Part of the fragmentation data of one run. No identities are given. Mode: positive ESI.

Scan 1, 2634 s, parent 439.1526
MAJOR: [371.163]
MODERATE: [372.165]
MINOR: [135.011 192.069 221.083 239.227 256.299 260.975 301.214 331.695 338.225 347.280 360.241 361.174 371.395 373.158 373.241 389.180 390.170 436.330 437.234 437.326]

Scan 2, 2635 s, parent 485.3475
MAJOR: [485.344]
MODERATE: [141.096 216.927 359.211 482.340]
MINOR: [149.005 172.124 258.987 287.070 353.232 387.284 403.386 421.297 423.333 449.207 456.938 471.234 482.270 482.373 483.179 483.321 483.364]

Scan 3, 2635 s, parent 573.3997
MAJOR: [371.165 439.148 571.056 573.396]
MODERATE: [236.136 373.160 570.485 570.563]
MINOR: [117.093 122.098 149.139 188.074 240.977 357.246 372.188 445.317 515.495 557.540 569.361 571.312 571.380 571.434]

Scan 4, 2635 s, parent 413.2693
MAJOR: [371.158 413.269]
MODERATE: [147.115 172.866 182.003 215.033 255.109 272.254 291.043 372.238 373.162 373.202 375.685 389.169 395.322 410.372 411.133 411.291 411.323]
MINOR: [279.129 349.166 411.161]

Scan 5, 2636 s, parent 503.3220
MAJOR: [371.162 501.372]
MODERATE: [312.796 337.131 369.221 416.710 432.207 439.143 440.149 458.368 465.323 467.346 500.388 501.340 501.444]
MINOR: [253.252 272.970 290.810 412.401 437.187 501.481 501.512]

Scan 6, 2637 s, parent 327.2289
MAJOR: [327.226]
MODERATE: [77.967 233.287 247.890 261.143 303.273 325.247]
MINOR: [318.691 325.168]

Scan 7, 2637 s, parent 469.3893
MAJOR: [129.989 469.386]
MODERATE: [171.004 173.120 198.960 216.146 226.948 265.960 268.164 313.169 314.275 333.945 351.257 352.324 371.163 396.447 399.235 400.186 466.293 467.302 467.427 467.797]

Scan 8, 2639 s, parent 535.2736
MAJOR: [533.350 535.268]
MODERATE: [130.160 177.115 195.018 294.938 311.144 355.204 435.383 439.423 447.216 448.230 464.267 465.378 467.207 471.110 491.072 532.358 532.393 532.514 532.858 533.037]

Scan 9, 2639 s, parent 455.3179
MAJOR: [455.319]
MODERATE: [103.006 130.056 188.950 255.173 266.093 299.764 304.969 344.816 351.141 371.157 373.168 381.365 385.252 431.276 453.276 453.318]
MINOR: [413.459 413.917 414.269 415.366 417.932]

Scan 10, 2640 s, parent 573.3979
MAJOR: [371.157 571.055 573.398]
MODERATE: [121.104 140.143 158.963 216.963 226.954 319.230 321.167 365.250 389.264 439.153 440.157 493.222 507.146 508.184 540.350 559.340 571.329 571.391 571.444]

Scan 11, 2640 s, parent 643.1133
MAJOR: [158.963 244.165 287.128 339.280 371.166 373.157 431.215 507.137 579.328 580.327 606.403 640.386 640.432 641.576]
MODERATE: [335.229 372.166 440.145 527.231 572.403 575.152 577.356 596.375]

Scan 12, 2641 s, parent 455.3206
MAJOR: [452.301]
MODERATE: [114.095 156.018 167.053 187.036 241.110 327.229 346.787 353.112 371.163 372.177 413.262 413.359 415.306 437.382 452.362 452.494 453.328]
MINOR: [413.205]

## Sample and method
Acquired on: maXis
Study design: Mass spectrometry of mouse samples from a maternal immune stimulation model of autism. Samples cover feces, intestine, cecum, brain and serum, plus plant feed and control runs.
Run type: medium control
Material: plant feed
Dose: 2 mg per 100 uL
Title: Autism MIA mouse model 20140808
Keywords: proteomics
Accession: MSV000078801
